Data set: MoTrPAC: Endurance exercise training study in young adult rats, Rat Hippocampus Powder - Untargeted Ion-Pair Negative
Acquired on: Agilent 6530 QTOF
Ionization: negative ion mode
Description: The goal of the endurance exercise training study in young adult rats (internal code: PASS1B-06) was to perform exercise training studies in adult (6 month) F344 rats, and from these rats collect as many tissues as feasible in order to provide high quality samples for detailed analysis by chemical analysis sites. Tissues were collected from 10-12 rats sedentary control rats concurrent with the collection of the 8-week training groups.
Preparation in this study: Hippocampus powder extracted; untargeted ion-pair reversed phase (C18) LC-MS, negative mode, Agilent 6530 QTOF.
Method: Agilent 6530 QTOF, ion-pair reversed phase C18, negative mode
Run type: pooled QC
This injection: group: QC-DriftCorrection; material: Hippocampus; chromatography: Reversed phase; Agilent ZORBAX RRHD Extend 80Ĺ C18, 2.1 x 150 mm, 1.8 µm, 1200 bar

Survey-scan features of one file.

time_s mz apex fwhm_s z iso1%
406 341.005 9.9e2 7 - -
406 1158.909 9.9e2 5 - -
407 482.102 2.4e3 6 - -
407 872.953 1.5e3 8 - -
408 1038.093 2.6e3 4 1 87
408 1054.060 1.5e3 5 - -
408 1002.007 1.5e3 4 - -
408 178.884 1.1e3 4 - -
409 694.067 4.1e3 4 - -
409 1017.118 4.0e3 4 1 46
409 792.045 3.9e3 4 - -
409 1099.126 3.4e3 5 - -
409 1173.162 3.2e3 4 - -
409 522.054 3.2e3 6 - -
409 1195.143 2.4e3 5 1 75
409 851.117 2.4e3 4 - -
409 770.061 2.2e3 4 1 67
409 1121.110 2.2e3 4 - -
409 620.030 1.7e3 6 - -
409 760.102 1.6e3 4 - -
409 1101.126 1.6e3 4 - -
409 965.061 1.5e3 5 - -
409 534.010 1.3e3 4 - -
409 611.145 9.9e2 49 - -
409 983.007 9.9e2 21 - -
410 845.103 3.9e3 5 - -
410 905.132 3.2e3 8 1 53
410 1170.160 3.1e3 8 - -
410 1172.159 2.5e3 8 - -
410 1175.171 2.1e3 9 - -
410 1115.096 2.0e3 4 - -
410 921.098 2.0e3 4 - -
410 1084.165 1.9e3 9 - -
410 863.076 1.7e3 5 - -
410 580.122 1.7e3 6 - -
410 679.105 1.5e3 9 - -
410 962.185 1.4e3 6 - -
410 454.088 1.4e3 4 - -
410 1190.136 1.4e3 5 - -
410 1168.152 1.3e3 9 - -
410 588.087 1.3e3 12 - -
411 998.145 4.1e3 9 1 65
411 986.189 3.9e3 6 1 41
411 749.085 3.5e3 9 1 37
411 1114.238 3.5e3 6 1 66
411 1130.203 3.3e3 7 1 49
411 1040.203 2.8e3 8 1 50
411 1170.782 2.7e3 5 2 96
411 666.077 2.4e3 5 - -
411 1056.170 1.8e3 7 - -
411 254.078 1.7e3 8 - -
411 895.171 1.6e3 9 - -
411 1181.770 1.6e3 6 - -
411 1103.745 1.5e3 5 2 86
411 1183.266 1.5e3 6 - -
411 739.041 1.2e3 5 - -
411 853.079 1.2e3 15 - -
411 1178.765 1.2e3 5 2 130
411 160.008 1.1e3 8 - -
411 1163.731 8.9e2 5 - -
412 404.051 4.1e3 13 - -
412 1073.785 2.7e3 5 2 97
412 841.095 2.5e3 8 1 45
412 1122.771 2.2e3 5 2 83
412 128.036 1.7e3 6 - -
412 1189.756 1.7e3 6 2 114
412 1085.778 1.6e3 4 - -
412 1133.763 1.6e3 5 2 120
412 691.059 1.5e3 9 - -
412 741.039 1.4e3 7 - -
412 609.133 1.3e3 10 - -
412 738.039 1.2e3 7 - -
412 228.099 1.2e3 5 - -
412 1066.221 1.1e3 5 2 102
412 1018.231 1.1e3 4 - -
412 1086.275 9.8e2 5 - -
413 1037.198 2.9e3 10 1 52
413 1174.179 2.5e3 7 - -
413 498.102 2.1e3 6 - -
413 191.020 1.9e3 8 - -
413 143.046 1.9e3 8 - -
413 1093.259 1.6e3 8 - -
413 1152.739 1.3e3 6 - -
414 941.129 4.1e3 10 1 32
414 166.019 3.7e3 8 - -
414 406.002 3.6e3 12 - -
414 612.065 3.1e3 8 - -
414 1141.267 1.5e3 4 - -
414 508.101 1.4e3 9 - -
414 1132.120 1.3e3 10 - -
414 1110.139 1.1e3 7 - -
415 747.133 4.0e3 8 1 38
415 1092.166 2.8e3 9 1 66
415 936.197 2.1e3 9 - -
415 1114.148 1.9e3 9 - -
415 875.090 1.8e3 6 - -
415 1070.179 1.7e3 10 1 64
415 1016.103 1.5e3 9 - -
415 1190.162 1.2e3 8 - -
415 667.129 1.2e3 10 - -
416 426.035 3.9e3 15 - -
416 785.083 3.3e3 9 1 28
416 957.097 2.7e3 9 1 29
416 300.049 2.4e3 9 - -
416 634.046 2.1e3 11 - -
416 963.111 1.9e3 10 - -
416 935.114 1.9e3 6 - -
416 803.055 1.5e3 10 - -
416 498.056 1.4e3 15 - -
416 1054.216 1.3e3 5 - -
416 861.072 1.1e3 13 - -
416 806.053 1.0e3 6 1 81
417 1031.988 4.1e3 10 1 24
417 897.074 4.1e3 8 1 31
417 867.092 3.9e3 11 1 36
417 552.045 3.7e3 9 - -
417 730.111 2.8e3 15 1 30
417 1098.180 2.7e3 8 - -
417 110.985 2.4e3 17 - -
417 538.026 2.4e3 14 - -
417 629.114 2.1e3 10 - -
417 448.111 1.9e3 8 - -
417 1188.191 1.9e3 8 - -
417 1075.110 1.7e3 6 - -
417 805.139 1.5e3 9 - -
417 995.051 1.4e3 8 - -
417 484.910 1.3e3 11 - -
417 473.987 1.1e3 8 - -
417 356.952 1.0e3 9 - -
417 1091.070 1.0e3 6 - -
417 1069.082 1.0e3 5 - -
417 1061.087 9.6e2 8 - -
417 1136.114 9.5e2 9 - -
417 1127.085 9.1e2 5 - -
418 903.091 3.0e3 8 1 37
418 446.098 3.0e3 9 1 26
418 1015.086 2.9e3 8 - -
418 456.018 2.6e3 12 - -
418 1059.174 1.9e3 13 1 48
418 753.182 1.9e3 9 - -
418 791.098 1.8e3 11 - -
418 316.098 1.8e3 10 - -
418 560.008 1.8e3 11 - -
418 1009.065 1.7e3 9 - -
418 617.183 1.7e3 6 - -
418 360.086 1.6e3 9 - -
418 178.884 1.6e3 23 - -
418 628.029 1.5e3 10 - -
418 244.960 1.4e3 10 - -
418 889.079 1.3e3 10 - -
418 873.999 1.2e3 7 - -
418 1149.064 1.1e3 7 1 70
418 791.990 1.0e3 4 - -
418 798.013 9.0e2 5 - -
419 686.019 3.8e3 8 - -
419 568.010 3.5e3 9 - -
419 672.002 2.7e3 8 - -
419 680.001 2.4e3 7 - -
419 746.040 2.2e3 9 - -
419 819.994 2.0e3 7 - -
419 1031.051 1.7e3 8 - -
419 701.986 1.7e3 10 - -
419 813.974 1.6e3 7 - -
419 490.928 1.5e3 5 - -
419 889.071 1.5e3 7 - -
419 979.082 1.4e3 10 - -
419 1143.041 1.4e3 6 - -
419 835.957 1.3e3 9 - -
419 1017.030 1.3e3 9 - -
419 938.027 1.2e3 10 1 60
419 937.029 1.2e3 9 - -
419 304.980 1.2e3 6 - -
419 1165.022 1.2e3 5 - -
419 1113.060 1.1e3 7 - -
419 222.978 1.1e3 15 - -
419 880.019 1.1e3 8 - -
419 478.002 1.0e3 10 - -
419 1065.975 1.0e3 4 - -
419 596.899 1.0e3 7 - -
419 607.965 9.5e2 7 - -
419 732.021 9.5e2 10 - -
420 558.078 3.7e3 9 - -
420 589.993 2.0e3 12 - -
420 865.160 1.9e3 6 - -
420 1001.068 1.8e3 10 - -
420 708.003 1.8e3 10 - -
420 883.060 1.7e3 11 - -
420 804.046 1.6e3 7 1 59
420 805.979 1.6e3 9 - -
420 919.058 1.5e3 9 - -
420 596.010 1.5e3 12 - -
420 1037.069 1.5e3 9 - -
420 887.145 1.3e3 5 - -
420 1023.049 1.3e3 7 - -
420 953.976 1.2e3 7 - -
420 1135.041 1.2e3 6 - -
420 933.931 1.2e3 8 - -
420 799.960 1.1e3 9 - -
420 841.980 1.1e3 4 - -
420 553.992 1.0e3 8 - -
420 1134.120 9.6e2 10 - -
420 693.986 9.2e2 8 - -
420 941.036 9.1e2 7 - -
420 969.931 8.8e2 5 - -
421 462.033 4.2e3 13 1 21
421 96.970 1.5e3 16 - -
421 917.973 1.3e3 7 - -
421 341.006 1.2e3 9 - -
421 1151.003 1.1e3 6 - -
421 448.016 1.0e3 8 - -
421 939.951 9.4e2 8 - -
422 692.055 1.3e3 7 - -
422 486.048 1.2e3 14 - -
422 1087.955 9.9e2 7 - -
423 550.112 2.2e3 6 - -
423 1051.949 1.8e3 14 - -
423 957.969 1.3e3 46 - -
423 723.967 9.8e2 10 - -
423 956.978 8.7e2 8 - -
424 210.911 2.5e3 19 - -
424 459.032 1.2e3 10 - -
424 1037.932 1.2e3 20 - -
424 983.998 9.9e2 10 - -
424 474.979 9.9e2 10 - -
426 496.960 1.0e3 4 - -
427 672.260 1.5e3 6 - -
427 146.968 9.4e2 5 - -
428 229.013 4.1e3 14 - -
428 914.100 2.0e3 10 1 36
428 930.054 1.9e3 4 - -
428 908.074 1.5e3 11 - -
428 1050.007 1.1e3 9 - -
429 818.057 2.6e3 8 - -
429 894.056 2.0e3 9 1 50
429 856.096 1.8e3 13 - -
429 1065.124 1.5e3 8 - -
429 578.026 1.4e3 12 - -
429 812.045 1.2e3 10 - -
429 696.009 1.0e3 8 - -
429 971.189 1.0e3 9 - -
429 1087.134 9.8e2 11 - -
430 468.128 2.4e3 10 - -
430 328.937 2.2e3 19 - -
430 894.048 2.1e3 9 1 48
430 652.044 1.8e3 8 - -
430 686.087 1.4e3 13 - -
430 809.154 1.1e3 10 - -
430 1083.122 9.8e2 10 - -
431 982.150 2.4e3 10 1 57
431 601.076 2.0e3 8 - -
431 832.097 1.2e3 7 1 68
431 1071.630 1.1e3 4 1 75
432 698.077 4.0e3 10 1 28
432 196.029 3.2e3 5 - -
432 638.025 2.9e3 10 1 33
432 970.185 2.1e3 9 - -
432 820.090 1.5e3 11 - -
432 962.597 1.4e3 7 - -
432 319.043 1.0e3 12 - -
432 976.040 9.9e2 8 - -
432 1132.110 9.1e2 9 - -
433 1015.635 3.0e3 9 2 75
433 1012.628 2.3e3 8 2 88
433 1023.621 1.3e3 7 - -
433 655.995 1.3e3 8 - -
433 842.069 1.1e3 10 - -
434 720.054 3.9e3 11 1 28
434 576.030 3.1e3 11 1 23
434 954.613 2.1e3 8 2 83
434 802.024 1.6e3 9 - -
434 836.117 1.4e3 9 - -
434 1086.134 1.3e3 13 - -
434 766.084 1.3e3 10 - -
434 730.087 1.1e3 9 - -
434 1113.604 1.0e3 7 - -
434 831.130 9.4e2 9 - -
434 718.017 9.3e2 10 - -
435 1064.624 2.0e3 9 - -
435 952.141 2.0e3 8 1 56
435 726.041 1.7e3 15 - -
435 826.105 1.5e3 11 - -
435 674.334 1.3e3 5 - -
435 772.101 1.0e3 9 - -
435 880.032 9.2e2 19 - -
436 61.990 2.6e3 43 - -
436 603.050 1.6e3 7 - -
436 508.108 1.6e3 6 - -
436 1177.154 9.2e2 6 - -
437 322.045 3.3e3 7 - -
437 1105.107 2.1e3 8 1 43
437 692.112 1.5e3 8 - -
437 1141.103 1.0e3 9 - -
437 1155.681 8.8e2 4 - -
438 645.096 3.7e3 8 1 41
438 259.023 2.9e3 8 - -
438 1023.101 2.1e3 7 1 46
438 1029.114 2.0e3 9 1 53
438 1127.093 1.6e3 9 1 87
438 1042.083 1.2e3 5 1 62
438 629.127 1.1e3 4 - -
438 566.107 1.0e3 10 - -
438 1033.989 9.7e2 24 - -
439 966.093 1.4e3 9 1 41
439 358.946 1.4e3 8 - -
439 508.033 1.4e3 9 - -
439 960.081 1.3e3 7 - -
439 1092.113 1.1e3 5 - -
440 519.053 2.0e3 8 - -
440 132.924 1.2e3 14 - -
440 1108.108 1.0e3 7 - -
440 426.034 9.2e2 10 - -
441 604.057 2.5e3 8 - -
442 667.078 1.3e3 10 - -
442 511.015 9.5e2 7 - -
443 982.018 1.8e3 48 - -
443 171.987 1.2e3 20 - -
445 423.001 1.6e3 5 - -
445 119.947 1.4e3 9 - -
445 587.004 1.1e3 12 - -
445 580.986 9.2e2 8 - -
447 552.062 1.5e3 8 - -
447 914.101 9.0e2 11 - -
448 601.105 9.8e2 12 - -
448 465.000 8.9e2 6 - -
449 103.004 2.9e3 7 - -
449 600.976 1.5e3 8 - -
450 1024.005 2.1e3 7 1 36
450 606.991 1.3e3 7 - -
450 574.984 1.1e3 11 - -
450 281.082 9.7e2 9 - -
450 1008.010 9.6e2 13 - -
450 985.006 9.5e2 7 - -
451 480.999 1.8e3 8 - -
451 87.010 1.4e3 8 - -
451 602.108 1.1e3 9 - -
452 580.127 2.1e3 4 - -
452 498.982 1.1e3 15 - -
452 550.113 9.1e2 5 - -
453 350.110 1.5e3 7 - -
454 187.982 1.4e3 10 - -
456 116.929 3.2e3 24 - -
456 511.021 1.6e3 13 - -
456 221.030 1.3e3 8 - -
456 497.005 1.1e3 11 - -
457 572.990 9.8e2 12 - -
457 503.042 9.0e2 11 - -
458 59.015 1.6e3 8 - -
458 463.012 1.5e3 16 - -
458 119.947 8.8e2 10 - -
459 130.945 3.4e3 28 - -
459 1051.947 2.0e3 22 - -
459 422.997 1.6e3 8 - -
459 132.924 1.2e3 16 - -
460 587.002 1.6e3 10 - -
460 143.992 1.1e3 8 - -
460 214.181 1.0e3 16 - -
460 372.170 8.8e2 14 - -
461 505.000 1.6e3 13 - -
461 303.032 1.2e3 7 - -
461 400.082 1.1e3 9 - -
461 608.117 1.1e3 5 - -
461 454.175 9.7e2 12 - -
461 533.001 9.1e2 7 - -
462 638.129 3.9e3 8 1 38
462 378.098 3.2e3 8 - -
462 325.015 2.8e3 8 - -
462 482.084 1.5e3 5 - -
462 496.192 1.2e3 9 - -
462 684.995 1.1e3 11 - -
462 682.092 1.0e3 10 - -
463 445.011 2.4e3 7 - -
463 585.044 2.4e3 7 - -
463 438.994 2.0e3 10 - -
463 527.012 2.0e3 6 - -
463 607.025 1.8e3 6 - -
463 520.997 1.6e3 9 - -
463 660.109 1.4e3 7 - -
463 603.000 1.3e3 6 - -
463 563.056 1.3e3 5 - -
463 578.194 1.1e3 11 - -
464 541.035 2.9e3 6 - -
464 563.013 2.1e3 6 - -
464 363.008 1.6e3 9 - -
464 823.045 1.6e3 6 - -
464 489.042 1.5e3 5 - -
464 867.054 1.4e3 4 - -
464 480.986 1.1e3 14 - -
464 423.027 1.1e3 10 - -
465 711.031 2.1e3 6 - -
465 801.062 1.2e3 5 - -
465 660.990 1.2e3 10 - -
465 472.985 1.1e3 4 - -
465 594.969 1.1e3 6 - -
465 570.077 9.3e2 7 - -
466 451.003 2.8e3 7 - -
466 642.979 1.4e3 5 - -
466 733.016 1.2e3 12 - -
466 993.036 8.9e2 4 - -
467 429.022 3.3e3 7 - -
467 168.991 2.1e3 5 - -
